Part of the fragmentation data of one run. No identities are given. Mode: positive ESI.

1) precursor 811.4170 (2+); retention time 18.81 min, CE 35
major, over 25%: m/z 679.702 680.514 736.593
moderate, 5 to 25%: m/z 666.029 722.676 737.440 787.760 788.516 793.764 1065.379 1066.394 1164.490 1165.466 1221.453 1222.469
minor, up to 5%: m/z 308.206 421.215 666.909 671.163 723.491 727.677 728.385 792.750 994.454 995.423 1067.427 1166.511 1223.440

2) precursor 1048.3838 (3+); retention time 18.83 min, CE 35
major, over 25%: m/z 992.484 1017.939 1022.023 1023.577 1027.144 1027.896 1435.666 1490.917
moderate, 5 to 25%: m/z 902.329 928.119 960.549 963.480 969.142 984.895 986.914 989.324 994.083 994.838 996.278 1002.197 1009.447 1010.205 1012.425 1014.159 1014.992 1016.258 1018.745 1021.066 1024.470 1337.340 1378.196 1384.294 1402.919 1453.751 1481.771 1491.682

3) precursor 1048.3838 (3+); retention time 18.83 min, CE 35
major, over 25%: m/z 1017.714 1021.421 1027.222 1435.755 1490.603
moderate, 5 to 25%: m/z 937.022 938.357 950.875 954.251 961.154 963.550 969.106 988.078 988.925 991.676 994.196 1002.501 1004.799 1006.794 1008.148 1009.587 1011.024 1012.207 1014.431 1015.266 1019.399 1023.589 1024.776 1026.616 1360.364 1376.574 1377.878 1413.063 1453.650 1462.744 1495.399

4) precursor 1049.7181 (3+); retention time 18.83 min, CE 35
major, over 25%: m/z 994.766 1012.341 1014.469 1017.994 1018.889 1021.828 1027.607 1028.320
moderate, 5 to 25%: m/z 973.091 975.924 985.450 987.489 988.710 993.276 999.470 1000.593 1001.527 1003.251 1011.239 1013.155 1015.329 1016.293 1024.299 1025.061 1029.018 1030.046 1293.651 1370.140 1378.584 1428.317 1436.274 1437.136 1442.863 1454.774 1459.718 1466.271

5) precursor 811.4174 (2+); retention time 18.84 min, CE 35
major, over 25%: m/z 680.007 736.566
moderate, 5 to 25%: m/z 665.773 666.478 680.827 722.557 727.769 737.396 788.080 1065.367 1066.404 1164.484 1165.483 1221.518 1222.553
minor, up to 5%: m/z 308.255 438.985 681.547 723.555 728.537 780.274 793.050 793.930 994.454 995.435 1067.409 1136.512 1166.532 1223.513

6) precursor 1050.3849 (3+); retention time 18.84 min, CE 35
major, over 25%: m/z 995.464 1016.329 1019.205 1022.404 1024.717 1028.224 1029.067
moderate, 5 to 25%: m/z 958.463 970.273 974.169 980.750 983.164 984.344 986.296 987.592 988.956 989.969 991.207 992.340 994.703 996.564 1001.483 1003.569 1009.787 1011.240 1012.858 1015.223 1017.204 1018.549 1020.907 1025.634 1032.179 1407.677 1437.212 1460.642 1492.494

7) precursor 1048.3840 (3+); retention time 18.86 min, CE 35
major, over 25%: m/z 1014.415 1017.824 1021.581 1023.878 1027.524
moderate, 5 to 25%: m/z 921.634 935.200 939.589 963.849 969.376 973.019 975.121 980.087 982.684 987.954 988.864 993.737 994.890 996.081 1002.624 1006.116 1008.930 1011.385 1012.391 1015.815 1018.882 1020.698 1033.548 1203.564 1344.723 1353.836 1407.994 1435.953 1459.323 1490.915 1491.840

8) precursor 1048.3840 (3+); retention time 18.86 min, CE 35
major, over 25%: m/z 988.056 994.180 1013.968 1017.710 1021.364 1023.629 1026.719 1027.334 1491.071
moderate, 5 to 25%: m/z 945.815 954.118 963.070 964.041 965.599 982.593 983.644 984.908 985.934 990.826 993.409 1000.105 1002.247 1011.999 1018.493 1022.865 1024.842 1029.634 1306.713 1311.872 1316.609 1401.882 1435.256 1438.908 1458.655 1487.765 1490.358

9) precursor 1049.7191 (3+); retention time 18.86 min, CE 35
major, over 25%: m/z 994.667 1000.716 1008.967 1012.278 1013.038 1018.300 1022.197 1024.254 1025.101 1027.719 1028.605
moderate, 5 to 25%: m/z 939.239 948.625 964.066 973.740 975.589 983.263 985.917 987.318 988.750 1002.389 1003.039 1015.080 1016.085 1221.692 1232.743 1317.747 1321.900 1346.783 1370.791 1379.211 1402.216 1428.799 1436.616 1489.687 1491.368

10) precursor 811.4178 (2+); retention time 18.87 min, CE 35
major, over 25%: m/z 679.735 680.445 736.597
moderate, 5 to 25%: m/z 666.044 722.465 723.085 727.716 737.471 788.071 793.352 1065.377 1066.454 1164.479 1165.489 1221.557 1222.512
minor, up to 5%: m/z 308.274 538.301 666.828 671.151 728.596 788.959 792.711 794.006 994.392 995.433 1166.432 1223.485

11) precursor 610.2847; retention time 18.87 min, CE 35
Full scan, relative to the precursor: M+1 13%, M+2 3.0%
major, over 25%: m/z 397.229 448.168
moderate, 5 to 25%: m/z 195.200 236.187 365.255 368.152 398.273 436.173 449.202 577.218 578.269
minor, up to 5%: m/z 174.125 192.096 224.150 348.145 366.236 369.260 434.282 437.188 591.262 592.212

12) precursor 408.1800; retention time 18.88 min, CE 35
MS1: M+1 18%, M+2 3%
major, over 25%: m/z 262.017 279.079
moderate, 5 to 25%: m/z 162.117 333.162
minor, up to 5%: m/z 159.092 390.157

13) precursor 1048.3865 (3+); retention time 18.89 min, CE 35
major, over 25%: m/z 994.631 1014.372 1017.569 1021.285 1023.739 1027.431
moderate, 5 to 25%: m/z 945.886 963.345 969.275 985.230 986.144 986.957 988.074 993.906 995.707 1002.604 1011.469 1012.541 1015.651 1018.344 1020.006 1024.479 1029.641 1351.501 1378.180 1398.698 1400.663 1460.004 1462.543 1465.475 1481.319 1483.256 1488.088 1489.146 1490.945 1491.615

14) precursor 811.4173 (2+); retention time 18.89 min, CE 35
major, over 25%: m/z 666.081 680.058 736.587
moderate, 5 to 25%: m/z 680.988 722.773 727.737 737.412 787.815 788.551 793.167 994.355 1065.392 1066.420 1164.503 1165.497 1221.404 1222.495
minor, up to 5%: m/z 308.256 538.268 611.561 666.991 671.412 728.739 793.971 995.400 1166.455 1223.597

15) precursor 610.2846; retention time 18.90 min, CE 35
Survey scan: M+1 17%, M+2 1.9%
major, over 25%: m/z 397.202 398.245 448.171 449.210
moderate, 5 to 25%: m/z 195.091 236.213 365.204 366.221 368.195 436.121 577.227 578.299
minor, up to 5%: m/z 174.190 192.177 224.074 337.178 369.166 380.140 404.208 434.149 437.186 591.400 592.350

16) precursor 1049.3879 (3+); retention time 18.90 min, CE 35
major, over 25%: m/z 994.340 1008.709 1018.001 1018.830 1022.229 1023.761 1027.082 1027.903
moderate, 5 to 25%: m/z 970.237 971.241 973.480 979.591 985.764 988.687 989.882 1000.051 1002.157 1009.660 1010.854 1011.651 1012.338 1016.402 1020.828 1021.461 1024.438 1030.863 1341.250 1369.622 1378.660 1403.239 1436.011 1436.662 1451.878 1453.781 1488.579 1490.725

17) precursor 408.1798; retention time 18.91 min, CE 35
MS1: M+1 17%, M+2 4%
major, over 25%: m/z 262.087 279.093
moderate, 5 to 25%: m/z 162.074 333.203
minor, up to 5%: m/z 390.185

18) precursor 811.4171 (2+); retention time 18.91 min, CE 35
major, over 25%: m/z 680.067 736.604
moderate, 5 to 25%: m/z 665.739 666.388 681.002 722.618 723.547 727.821 737.336 788.213 793.543 1065.351 1066.399 1164.433 1165.506 1166.497 1221.453 1222.520
minor, up to 5%: m/z 308.234 538.139 611.444 667.069 737.982 788.939 994.401 995.400 1223.485

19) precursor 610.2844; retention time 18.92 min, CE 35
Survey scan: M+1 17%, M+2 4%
major, over 25%: m/z 397.219 448.201 449.209
moderate, 5 to 25%: m/z 195.071 236.149 365.247 368.225 398.239 436.120 577.206 578.306
minor, up to 5%: m/z 174.147 192.126 224.164 348.194 366.236 413.176 434.212 437.255 591.354 592.327

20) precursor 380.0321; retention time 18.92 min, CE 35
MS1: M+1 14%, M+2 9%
major, over 25%: m/z 311.126 311.969
moderate, 5 to 25%: m/z 309.996

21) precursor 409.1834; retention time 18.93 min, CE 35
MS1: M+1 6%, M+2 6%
major, over 25%: m/z 262.048 279.119
moderate, 5 to 25%: m/z 162.050 263.030 280.114 333.173
minor, up to 5%: m/z 159.060 390.161

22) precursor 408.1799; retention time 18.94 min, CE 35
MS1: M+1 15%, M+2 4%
major, over 25%: m/z 262.016 279.116
moderate, 5 to 25%: m/z 162.119 333.235
minor, up to 5%: m/z 159.035

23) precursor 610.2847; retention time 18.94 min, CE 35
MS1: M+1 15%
major, over 25%: m/z 397.182 398.301 448.184
moderate, 5 to 25%: m/z 195.085 236.202 365.248 368.115 436.151 449.295 577.194 578.254
minor, up to 5%: m/z 174.175 192.104 196.186 224.172 336.232 337.206 348.198 366.177 369.186 404.182 434.196 437.236 591.239 592.251

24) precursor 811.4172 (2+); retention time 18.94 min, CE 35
major, over 25%: m/z 680.041 736.599
moderate, 5 to 25%: m/z 665.723 666.475 680.925 722.587 727.642 737.447 788.023 793.100 994.329 1065.364 1066.426 1164.454 1165.481 1166.509 1221.513 1222.475
minor, up to 5%: m/z 308.190 456.224 723.584 728.445 788.831 793.938 995.405 1223.480

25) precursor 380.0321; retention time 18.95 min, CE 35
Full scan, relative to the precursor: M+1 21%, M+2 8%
major, over 25%: m/z 311.145 312.003
moderate, 5 to 25%: m/z 309.986

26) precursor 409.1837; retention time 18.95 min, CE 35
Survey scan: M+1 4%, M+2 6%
major, over 25%: m/z 262.011 279.075 280.171
moderate, 5 to 25%: m/z 162.038 263.144 333.120
minor, up to 5%: m/z 159.118 163.100 334.186 390.268 391.186

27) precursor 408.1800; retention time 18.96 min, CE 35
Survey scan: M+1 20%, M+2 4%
major, over 25%: m/z 261.981 279.066
moderate, 5 to 25%: m/z 162.145 333.216
minor, up to 5%: m/z 159.196 390.203

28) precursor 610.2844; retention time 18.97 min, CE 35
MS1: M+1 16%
major, over 25%: m/z 397.219 398.220 448.144
moderate, 5 to 25%: m/z 195.098 236.167 365.197 366.205 368.220 436.077 449.260 577.190 578.223
minor, up to 5%: m/z 174.141 224.224 348.224 369.323 380.273 413.338 434.212 592.193

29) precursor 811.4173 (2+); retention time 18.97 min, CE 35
major, over 25%: m/z 679.764 680.444 736.569
moderate, 5 to 25%: m/z 666.075 722.626 737.383 788.091 793.578 994.399 1065.424 1164.456 1165.397 1166.487 1221.536 1222.495
minor, up to 5%: m/z 538.234 666.972 681.487 723.505 727.324 728.097 788.988 792.772 995.476 1066.401 1223.477

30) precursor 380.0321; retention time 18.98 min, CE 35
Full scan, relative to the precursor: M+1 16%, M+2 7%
major, over 25%: m/z 311.014 311.961
moderate, 5 to 25%: m/z 310.011

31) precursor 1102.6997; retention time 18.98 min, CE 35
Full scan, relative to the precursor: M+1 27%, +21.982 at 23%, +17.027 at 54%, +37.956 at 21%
major, over 25%: m/z 665.195 666.241 1044.451 1084.464
moderate, 5 to 25%: m/z 339.064 485.331 486.311 504.253 607.314 608.329 647.196 648.339 892.251 893.278 989.270 1043.706
minor, up to 5%: m/z 357.162 372.323 391.122 392.112 487.045 515.276 536.166 580.382 598.107 599.331 619.425 632.346 633.368 638.441 730.231 746.375 834.119 835.207 971.465 1028.329

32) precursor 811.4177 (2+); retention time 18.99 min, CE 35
major, over 25%: m/z 666.086 680.069 736.576
moderate, 5 to 25%: m/z 680.955 722.627 728.005 737.464 788.138 793.588 1065.430 1066.415 1164.496 1165.515 1221.461 1222.519
minor, up to 5%: m/z 308.190 439.059 456.319 538.244 555.413 658.062 666.892 671.173 723.441 727.276 780.486 788.989 792.757 794.568 994.379 995.433 1067.464 1136.552 1166.448 1223.592

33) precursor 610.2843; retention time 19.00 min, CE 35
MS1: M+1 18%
major, over 25%: m/z 397.225 448.216
moderate, 5 to 25%: m/z 195.179 236.245 365.233 366.213 368.203 398.306 436.096 449.212 577.186 578.280
minor, up to 5%: m/z 174.113 192.196 224.195 348.277 369.236 380.266 404.212 434.167 437.222 560.131 591.349 592.273

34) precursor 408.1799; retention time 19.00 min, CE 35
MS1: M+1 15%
major, over 25%: m/z 262.128 279.113
moderate, 5 to 25%: m/z 162.026 260.146 261.259 333.213
minor, up to 5%: m/z 159.138 176.085 259.118 390.157

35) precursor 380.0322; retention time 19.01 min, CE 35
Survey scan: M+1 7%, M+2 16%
major, over 25%: m/z 311.216 312.001
moderate, 5 to 25%: m/z 310.137

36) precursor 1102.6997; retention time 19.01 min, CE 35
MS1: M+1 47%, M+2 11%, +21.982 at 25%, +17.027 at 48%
major, over 25%: m/z 665.226 666.208 1044.496 1084.587
moderate, 5 to 25%: m/z 339.177 485.339 486.318 514.010 607.312 608.367 647.383 648.393 892.293 893.183 1043.659 1083.849
minor, up to 5%: m/z 340.151 372.164 391.356 392.266 487.376 504.306 536.179 537.349 598.360 599.332 616.089 632.939 637.371 746.570 834.410 874.396 891.379 971.495 1066.085 1074.502

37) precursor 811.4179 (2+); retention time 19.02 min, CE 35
major, over 25%: m/z 679.728 680.449 736.569
moderate, 5 to 25%: m/z 666.118 666.940 722.655 737.358 788.026 789.021 793.185 994.449 1065.372 1066.390 1164.473 1165.467 1166.408 1221.458 1222.470
minor, up to 5%: m/z 308.179 538.178 657.945 671.532 681.444 723.487 727.601 728.492 738.013 793.962 995.373 1067.431 1223.511

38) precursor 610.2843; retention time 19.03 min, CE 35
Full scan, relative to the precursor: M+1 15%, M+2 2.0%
major, over 25%: m/z 397.206 448.156
moderate, 5 to 25%: m/z 195.084 236.145 365.213 366.298 368.146 398.236 436.081 449.231 577.181 578.297
minor, up to 5%: m/z 174.211 192.245 224.114 348.275 369.175 404.102 413.237 434.255 437.163 591.225 592.186

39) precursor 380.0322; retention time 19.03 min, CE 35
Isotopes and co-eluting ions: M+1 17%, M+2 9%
major, over 25%: m/z 311.156 311.995
moderate, 5 to 25%: m/z 310.045

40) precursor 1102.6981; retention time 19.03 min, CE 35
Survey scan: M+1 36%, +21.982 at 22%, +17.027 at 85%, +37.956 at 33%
major, over 25%: m/z 486.283 647.287 648.248 665.311 666.255 1044.471 1084.686
moderate, 5 to 25%: m/z 339.195 340.347 485.222 487.171 504.158 607.223 608.366 891.977 893.191 989.570 1084.052
minor, up to 5%: m/z 372.232 391.270 392.303 514.287 515.388 536.373 598.182 599.313 632.429 633.290 746.327 747.188 834.265 835.405 860.409 873.365 971.391 1043.809

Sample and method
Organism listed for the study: Spinacia oleracea
Mass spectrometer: LTQ-FT (Thermo Fisher Scientific)
Sample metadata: organism: Spinacia oleracea; treatment: UV cut film; cultivar: Wasesaradaakari
